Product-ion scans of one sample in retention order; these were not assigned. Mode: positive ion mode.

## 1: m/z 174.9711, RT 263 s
93.891;208
99.083;80
116.939;360
116.974;472
120.087;352
120.937;312
120.968;352
122.950;320
134.945;408
135.924;352
138.948;1000
138.971;144
156.963;432
157.952;312
158.967;416
166.952;200

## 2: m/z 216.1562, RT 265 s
107.083;679
109.055;625
116.928;857
118.917;1000
118.969;732
127.069;786
135.080;696
136.083;946
139.918;768
140.908;643
143.000;625
145.102;786
153.058;839
157.093;643
159.058;929
172.877;804
176.084;750
190.094;714
192.114;750
193.114;625
205.116;643
209.140;875

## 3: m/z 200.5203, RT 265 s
114.950;490
122.946;433
123.118;471
125.927;385
130.085;567
134.066;385
138.961;404
139.069;452
140.142;789
140.955;1000
142.075;414
142.990;442
149.983;471
152.979;433
158.972;808
164.967;558
170.974;490
171.122;885
174.969;471
176.966;577
177.967;529
184.967;404

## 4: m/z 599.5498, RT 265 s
135.052;131
283.057;95
332.013;148
340.693;136
367.848;134
418.886;125
425.043;120
425.840;97
438.188;97
438.963;111
444.129;103
449.805;111
460.410;148
461.416;134
463.843;117
476.244;142
480.275;106
486.449;120
487.416;117
494.392;153
543.143;123
599.545;1000

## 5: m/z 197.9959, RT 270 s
106.991;526
120.950;619
121.950;227
122.945;423
138.955;773
139.953;175
140.954;794
150.951;474
156.965;474
158.963;433
162.043;505
162.126;82
174.969;526
175.968;1000
176.974;299

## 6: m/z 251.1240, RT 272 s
100.957;306
112.951;423
120.952;396
128.961;252
130.996;360
134.939;423
147.079;496
152.959;504
158.986;315
166.956;423
170.959;333
192.061;504
198.062;423
198.921;1000
201.023;378
216.931;658
232.094;406
232.139;432
234.946;658
234.966;351
235.939;297
237.133;342

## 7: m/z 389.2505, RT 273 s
131.076;166
149.026;191
205.127;97
222.130;126
241.215;137
246.889;90
247.124;126
274.850;108
280.945;97
286.857;108
302.899;177
310.887;199
311.979;181
317.846;162
322.862;173
323.073;134
332.917;112
336.880;155
355.843;134
358.925;90
387.231;365
389.245;1000

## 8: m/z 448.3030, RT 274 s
119.082;855
124.081;1000
143.084;564
169.096;677
171.066;532
224.153;677
225.158;629
228.148;693
251.114;548
271.928;693
273.164;613
275.161;839
281.249;661
307.137;677
316.871;548
316.896;823
321.901;710
334.867;677
337.268;790
338.394;919
349.356;806
397.885;580

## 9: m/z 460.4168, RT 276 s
80.064;645
134.096;333
140.137;398
164.924;1000
209.161;387
220.942;430
281.065;473
300.144;430
302.923;419
310.855;344
337.362;527
337.918;484
338.877;441
345.156;365
350.286;527
352.883;419
375.792;344
381.276;495
382.886;355
406.225;280
453.040;323
457.359;301

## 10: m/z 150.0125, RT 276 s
111.011;958
116.922;479
116.945;646
121.950;979
132.078;1000
134.039;292
134.939;771
148.112;812
150.015;771

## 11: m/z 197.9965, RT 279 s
63.945;328
105.068;241
107.054;276
111.982;132
116.937;287
117.073;172
120.952;287
122.949;184
134.960;270
136.944;218
137.028;207
138.954;529
140.031;167
140.946;276
152.954;281
156.961;1000
157.965;621
158.967;236
171.100;224
174.978;356
176.974;207
192.976;132

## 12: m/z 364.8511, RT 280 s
119.084;267
133.084;249
140.141;1000
141.138;358
167.070;321
226.174;303
248.939;273
250.083;291
251.180;285
253.099;285
261.182;285
272.246;255
291.244;315
294.971;291
296.923;418
315.855;273
330.206;315
336.949;309
337.194;255
339.105;255
340.190;430
363.256;327

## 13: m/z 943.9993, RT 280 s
135.048;229
189.053;181
193.092;223
251.126;235
309.223;30
356.181;193
428.774;139
708.907;313
722.913;187
727.157;211
759.672;355
778.794;259
784.598;169
795.681;139
835.650;169
836.606;229
885.846;199
943.987;1000

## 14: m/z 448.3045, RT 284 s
120.078;474
145.097;516
149.131;631
164.959;432
167.052;484
173.134;558
201.122;400
209.135;411
227.146;421
259.192;453
265.192;411
295.206;442
296.264;516
327.013;421
336.135;442
337.245;1000
347.367;505
366.856;442
370.958;442
371.330;516
383.065;505
419.204;432

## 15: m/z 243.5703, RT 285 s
100.081;390
111.086;397
111.969;362
117.025;397
121.106;312
123.080;340
125.093;277
125.125;333
140.141;1000
140.163;340
151.008;397
163.149;333
169.062;354
180.943;347
188.946;277
201.919;340
207.130;319
226.177;610
226.929;312
227.181;369
228.030;291
238.142;298

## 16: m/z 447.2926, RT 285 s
109.080;72
140.137;72
166.130;61
169.095;64
212.916;70
213.169;88
219.018;59
227.175;64
233.147;80
243.181;58
261.900;64
270.865;56
271.114;59
304.922;88
307.893;77
337.245;106
338.851;72
341.873;91
384.844;72
390.263;87
412.277;62
447.291;1000

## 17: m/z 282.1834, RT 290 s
105.066;355
106.043;430
126.039;289
133.036;333
147.111;304
148.080;355
151.844;296
165.110;311
168.919;400
169.082;304
171.099;304
176.090;259
184.109;1000
185.111;348
198.124;281
210.132;319
211.125;274
212.139;319
214.951;341
226.941;341
268.163;370
269.913;348

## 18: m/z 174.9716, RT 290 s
88.014;367
90.900;378
97.954;589
106.988;389
109.094;400
115.056;467
115.968;344
116.054;522
129.062;489
133.020;400
138.948;1000
142.976;500
143.074;200
153.940;589
156.953;122
156.986;533

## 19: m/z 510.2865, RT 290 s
221.126;741
251.041;778
289.167;685
334.833;704
339.199;796
350.863;667
373.877;833
382.326;870
402.786;815
419.901;630
434.820;722
435.355;741
435.800;815
445.237;1000
445.968;704
448.809;630
463.264;685
464.876;852
468.734;741
474.235;611
495.259;611
507.284;722

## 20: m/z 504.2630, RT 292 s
133.059;313
148.085;269
153.062;388
157.043;269
267.160;336
307.108;284
311.108;261
338.247;269
344.162;336
369.931;306
380.895;455
391.337;291
400.023;269
415.390;261
421.232;269
449.543;306
456.857;336
458.803;261
459.169;284
474.209;321
502.470;313
504.265;1000

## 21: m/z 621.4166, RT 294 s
129.088;319
166.086;319
289.172;296
390.051;274
402.172;267
402.340;267
418.871;341
422.856;341
429.974;289
430.895;252
437.195;711
452.804;252
504.269;348
524.160;319
526.139;289
527.249;252
530.953;289
531.270;281
550.563;296
558.803;289
562.059;296
621.412;1000

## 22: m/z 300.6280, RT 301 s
164.919;735
170.096;618
175.003;765
187.085;662
212.885;735
220.115;868
221.182;735
235.136;721
244.126;721
245.126;647
251.739;897
253.149;735
257.241;676
262.126;735
263.882;794
268.154;750
272.135;662
274.155;721
280.142;647
282.141;1000
290.161;647
298.141;647

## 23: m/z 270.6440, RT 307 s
107.080;790
121.104;459
127.006;459
147.115;564
152.059;451
197.107;782
206.091;444
221.745;474
222.133;744
231.140;729
235.119;774
238.066;474
241.140;481
243.728;444
244.128;1000
251.056;451
253.135;451

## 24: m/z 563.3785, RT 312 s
137.056;147
151.109;208
281.189;173
295.186;169
301.836;186
327.935;195
335.117;186
351.169;186
354.107;195
362.751;156
397.214;169
398.285;165
399.940;203
415.691;160
416.848;203
425.191;186
440.186;190
447.802;156
454.053;177
497.983;151
521.156;190
563.372;1000

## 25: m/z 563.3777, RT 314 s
179.060;217
181.061;229
185.905;240
197.067;257
205.082;223
222.175;229
226.971;206
251.173;223
261.099;206
268.078;194
314.163;274
350.286;366
399.343;286
405.215;211
430.176;200
454.215;286
464.902;200
465.164;200
504.256;234
505.292;211
519.363;211
563.377;1000

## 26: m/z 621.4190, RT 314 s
115.876;448
120.124;333
121.058;333
177.129;396
251.164;438
305.002;479
309.905;635
353.175;469
376.893;448
377.109;427
379.207;396
385.180;458
403.750;385
437.191;1000
437.268;354
438.200;490
455.327;427
460.331;396
462.999;396
503.082;354
618.290;448
621.418;958

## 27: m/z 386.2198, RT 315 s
119.086;306
121.103;289
130.953;261
138.999;289
147.010;211
153.021;217
183.061;355
187.096;261
201.077;1000
202.043;306
203.072;222
209.129;211
219.086;694
220.097;217
237.101;822
243.160;256
250.928;283
301.104;217
303.131;211
325.219;211
340.018;250
349.065;228

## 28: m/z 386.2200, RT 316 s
88.941;306
99.045;259
108.088;259
111.047;253
121.095;247
125.058;253
138.022;271
156.084;247
159.057;329
183.066;1000
184.067;265
185.149;247
201.077;265
212.829;265
219.087;500
233.093;271
237.104;618
284.875;300
312.109;271
318.979;253
323.155;282
325.266;265

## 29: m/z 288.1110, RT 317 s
93.073;324
106.084;396
131.076;338
167.180;288
175.058;388
183.065;856
195.060;273
201.077;273
203.111;252
212.142;317
219.089;1000
227.076;302
228.121;266
240.909;367
241.085;281
243.974;302
244.931;295
249.096;288
252.158;324
261.897;281
277.151;273
280.028;273

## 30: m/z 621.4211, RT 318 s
123.052;226
134.103;247
189.086;258
217.119;221
250.174;200
266.858;247
321.162;237
323.159;216
368.265;268
389.108;226
392.263;195
409.936;226
437.192;332
444.993;326
513.749;216
515.451;195
524.852;200
533.492;268
539.734;211
559.848;237
597.971;242
621.423;1000

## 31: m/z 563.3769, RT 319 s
176.870;32
184.062;27
226.953;34
249.080;30
251.180;29
279.147;32
288.921;28
299.194;32
309.030;32
335.147;35
377.218;34
389.890;47
392.866;41
433.232;29
444.251;29
458.224;29
459.780;33
470.844;29
492.840;28
521.152;30
546.302;35
563.375;1000

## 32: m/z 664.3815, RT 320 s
189.083;116
215.135;116
268.215;141
284.929;91
310.147;159
315.017;141
366.830;109
388.892;100
410.215;100
410.840;91
432.429;131
437.192;1000
438.198;387
440.187;144
465.186;125
499.455;116
545.995;97
569.734;122
576.801;106
612.800;94
619.806;106
661.411;109

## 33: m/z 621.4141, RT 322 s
117.098;376
133.091;396
187.066;248
207.059;262
253.140;302
267.118;248
282.890;248
314.177;295
363.324;262
375.828;302
399.260;262
402.691;275
419.939;315
437.193;1000
438.191;282
446.806;295
462.837;248
468.877;248
472.227;329
481.764;248
576.959;322
579.347;248

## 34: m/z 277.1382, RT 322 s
91.056;447
115.964;362
116.926;426
119.084;426
123.076;436
131.087;521
136.942;383
141.054;447
145.083;489
146.959;447
165.899;532
169.060;415
178.919;415
182.935;617
192.045;362
198.927;734
200.919;436
216.941;564
225.116;426
234.946;1000
246.955;436
266.962;383

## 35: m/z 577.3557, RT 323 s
120.074;428
124.107;333
173.081;419
240.925;409
255.126;352
294.144;324
331.897;362
350.242;419
352.413;381
386.897;400
393.273;343
399.833;324
405.091;362
414.917;343
427.230;409
432.281;400
443.232;390
444.877;371
446.511;362
514.770;524
575.392;371
577.362;1000

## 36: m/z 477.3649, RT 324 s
110.078;168
183.005;146
191.086;157
201.153;153
209.071;172
216.100;161
223.917;164
225.044;157
239.083;150
249.108;168
250.174;1000
251.179;146
253.082;161
331.147;157
331.215;223
363.190;146
371.123;193
372.136;197
383.871;212
391.309;142
394.797;153
475.290;635

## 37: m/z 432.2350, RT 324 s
107.968;436
119.083;1000
129.051;371
145.013;403
147.067;363
149.019;387
172.111;395
189.110;557
226.072;379
235.063;524
240.122;363
242.995;395
250.237;387
266.874;403
267.014;371
277.078;395
319.174;436
329.945;371
330.922;468
341.892;395
349.850;444
368.818;468

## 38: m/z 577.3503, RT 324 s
102.064;451
196.068;373
199.134;363
231.209;333
250.182;382
295.028;441
305.151;412
323.176;392
325.873;539
348.058;392
349.206;392
355.895;422
363.908;373
368.856;480
378.885;353
384.844;382
454.507;382
470.243;520
470.382;392
505.334;353
575.323;353
577.347;1000

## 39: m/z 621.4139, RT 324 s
102.062;165
113.069;177
132.055;181
137.056;237
172.103;193
205.061;165
205.115;197
237.102;177
299.031;185
333.032;193
351.687;225
367.164;205
409.037;169
417.038;165
430.233;181
437.197;337
438.190;233
446.848;177
450.738;169
468.177;177
468.983;209
621.419;1000

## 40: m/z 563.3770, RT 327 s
184.075;256
249.155;312
259.169;227
277.164;290
323.223;222
344.812;222
353.201;216
361.171;210
387.194;301
410.230;318
419.077;227
435.197;222
437.347;216
442.942;210
442.980;222
460.821;239
483.779;210
512.977;261
529.201;256
543.165;250
561.358;665
563.375;1000

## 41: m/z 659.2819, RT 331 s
123.074;105
175.135;85
223.098;79
263.131;97
411.230;85
413.271;75
435.991;67
437.122;105
437.190;1000
437.517;69
438.195;218
438.259;71
438.951;105
439.201;73
439.251;89
440.198;83
449.792;91
533.799;99
565.020;73
576.948;69
620.172;81
657.367;87

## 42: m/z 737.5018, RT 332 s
123.941;434
148.049;357
171.097;357
177.028;279
200.882;318
231.127;333
320.181;326
320.231;279
370.862;310
372.232;287
391.270;295
422.781;295
437.187;1000
438.188;326
453.201;318
454.189;287
455.173;318
473.152;287
527.769;333
616.915;372
652.762;302
737.496;736

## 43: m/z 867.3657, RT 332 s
201.040;172
336.105;127
420.162;136
437.191;371
450.282;145
453.166;1000
454.167;407
455.172;439
456.184;253
484.554;118
502.140;177
551.136;163
571.844;177
582.665;172
674.134;190
695.100;127
711.956;158
736.681;149
746.682;145
815.627;167
858.623;167
865.454;163

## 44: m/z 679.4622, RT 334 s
118.969;229
120.078;211
165.126;314
187.120;240
201.136;263
207.968;274
226.947;217
381.886;257
437.189;1000
438.206;417
439.212;292
453.164;217
453.227;211
456.780;246
477.066;211
489.774;234
528.772;223
540.183;234
540.349;229
576.796;229
643.748;223
644.056;211

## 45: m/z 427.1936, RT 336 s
119.088;562
128.034;500
196.883;542
209.072;458
209.112;469
213.073;469
227.087;958
227.130;448
231.083;448
237.112;1000
255.091;583
292.773;542
306.885;583
313.118;656
321.951;573
323.145;667
331.861;479
335.869;510
348.400;573
349.132;458
359.880;490
381.253;573

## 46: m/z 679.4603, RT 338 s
181.951;228
199.013;222
238.180;192
349.020;180
406.916;240
437.190;1000
438.203;725
439.210;258
440.199;252
453.172;204
454.168;246
456.363;222
468.950;228
501.231;222
513.212;210
522.693;192
526.796;228
581.903;305
596.668;186
665.430;263
671.775;275
677.296;240

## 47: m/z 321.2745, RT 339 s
98.992;292
106.066;246
107.083;240
121.095;216
127.071;433
135.046;304
139.067;579
148.117;240
158.095;327
180.013;240
195.127;246
198.125;228
198.930;333
205.108;298
209.147;1000
215.007;287
222.024;357
230.926;257
231.086;240
248.020;228
262.152;216
289.016;257

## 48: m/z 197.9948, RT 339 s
97.102;445
105.028;269
106.987;370
117.068;260
117.942;344
119.898;428
120.952;395
122.947;538
138.947;1000
139.072;370
140.958;311
142.109;286
154.999;336
156.956;378
157.066;386
158.959;286
160.993;344
170.962;336
175.968;462
176.977;294
187.006;370
190.894;328

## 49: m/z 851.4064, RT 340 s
132.986;160
231.113;198
306.144;129
309.167;118
333.095;122
343.152;163
437.190;1000
438.192;449
438.262;175
439.198;118
453.156;106
462.820;114
594.716;133
643.714;129
649.235;129
660.834;156
697.770;110
713.074;152
714.664;125
780.518;118
808.008;198
833.076;129

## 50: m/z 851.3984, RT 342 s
251.139;261
269.112;138
346.033;128
349.188;183
385.770;156
397.198;174
437.194;1000
437.256;151
438.201;440
501.097;165
551.253;206
592.009;211
646.817;179
652.727;220
663.598;151
676.711;165
708.678;138
718.173;216
771.976;133
775.431;170
776.684;128
807.996;174

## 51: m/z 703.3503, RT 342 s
147.058;202
147.125;348
191.125;237
215.021;242
290.974;222
321.072;258
334.102;242
337.161;222
341.182;192
379.133;207
409.409;222
422.041;192
426.933;207
436.964;242
437.195;1000
438.196;384
440.002;202
450.232;227
453.176;338
454.176;207
555.162;202
572.844;197

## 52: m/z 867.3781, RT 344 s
107.968;195
235.121;246
329.118;246
395.173;200
406.153;236
437.197;313
438.197;200
453.161;1000
453.214;185
454.175;369
454.227;210
463.187;277
560.799;185
643.051;200
679.743;195
679.784;236
679.914;179
687.674;185
718.616;215
759.721;215
781.639;195
848.308;251

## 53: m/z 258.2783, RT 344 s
107.083;560
110.975;560
121.101;600
127.040;573
132.078;1000
133.063;747
133.098;720
134.066;787
134.085;573
141.024;586
142.047;640
146.092;800
147.096;573
153.943;707
160.110;680
192.136;533
198.004;586
207.833;747
216.930;787
250.968;560
252.936;626
253.941;600

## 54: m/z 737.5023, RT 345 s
173.071;577
175.873;500
239.108;397
259.198;564
310.171;500
319.146;385
323.167;551
326.160;474
340.854;397
363.187;692
415.066;564
437.189;1000
437.247;551
438.207;718
517.513;410
524.956;397
572.782;423
643.010;500
648.675;436
656.974;397
700.252;449
737.507;782

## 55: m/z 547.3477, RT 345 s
191.174;336
196.132;455
207.136;309
235.066;418
241.994;318
286.257;373
319.238;409
320.912;373
335.850;436
350.826;391
363.171;327
374.089;400
377.260;382
405.852;327
436.149;418
437.188;1000
438.216;409
439.189;491
488.805;336
489.236;345
516.264;336
547.352;618

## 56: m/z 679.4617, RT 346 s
135.050;126
176.137;104
259.191;101
270.963;84
289.147;112
351.273;123
359.252;84
367.229;129
383.232;101
389.661;87
400.094;115
429.255;137
434.284;84
437.197;448
468.793;123
490.932;87
492.724;104
519.788;104
525.795;101
632.690;98
637.319;92
679.465;1000

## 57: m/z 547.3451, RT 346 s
133.084;221
153.023;240
162.063;188
178.020;183
223.163;178
276.902;260
285.234;240
290.885;202
291.147;183
295.959;183
315.165;178
368.879;250
375.225;192
388.059;264
388.895;188
390.215;212
414.944;197
437.186;548
438.192;303
453.226;188
545.362;298
547.340;1000

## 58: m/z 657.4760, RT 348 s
115.072;247
117.088;287
118.093;287
172.101;240
175.131;540
241.131;300
248.242;293
281.172;387
385.098;253
395.201;253
399.808;253
431.374;287
437.193;1000
438.198;400
453.155;327
485.208;253
517.727;340
532.265;280
563.763;280
603.743;293
655.033;413
655.384;260

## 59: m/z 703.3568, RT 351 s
117.096;90
119.088;83
148.114;99
162.101;83
204.031;85
225.146;101
363.217;105
426.095;87
436.187;83
437.189;1000
437.314;85
438.196;417
439.201;168
469.186;96
497.979;135
501.409;108
553.953;99
586.762;85
605.406;94
682.376;87
700.284;90
701.394;87

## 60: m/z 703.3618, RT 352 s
119.082;86
134.999;122
245.138;102
289.144;137
291.117;91
293.049;135
294.824;94
348.169;89
370.870;107
377.129;135
435.414;96
436.723;96
437.187;1000
438.194;452
438.443;99
439.202;135
493.565;96
526.723;135
555.369;137
562.129;127
615.034;109
640.908;96

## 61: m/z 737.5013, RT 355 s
135.050;245
323.138;219
348.025;161
371.174;237
389.890;183
437.188;1000
438.193;719
439.194;161
441.215;165
453.174;179
455.149;205
458.207;174
475.781;174
512.830;179
516.678;161
555.543;174
559.741;174
611.648;165
622.893;165
661.013;161
726.611;183
737.500;245

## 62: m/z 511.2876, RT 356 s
128.041;405
140.956;371
175.154;371
201.165;362
209.076;448
223.089;379
227.020;457
243.052;448
282.887;466
291.957;362
295.113;405
299.107;578
304.155;457
309.126;578
313.125;1000
317.070;396
341.124;388
376.956;405
409.172;646
455.812;388
509.281;802
511.283;698

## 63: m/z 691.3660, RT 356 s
136.123;129
270.136;111
277.136;148
283.108;117
396.180;172
437.192;1000
438.195;200
438.274;166
453.169;129
484.968;114
487.883;126
487.993;126
498.731;129
514.274;114
520.740;163
527.877;117
528.714;117
544.514;120
596.276;120
597.156;138
606.952;132
654.072;120

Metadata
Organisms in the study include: Acropora, Porites
Mass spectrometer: maXis
Sample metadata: extract: 70% methanol; material: coral or algae tissue disc; method: maXis qTOF positive mode; setting: Millennium island; transect sample: E
Project: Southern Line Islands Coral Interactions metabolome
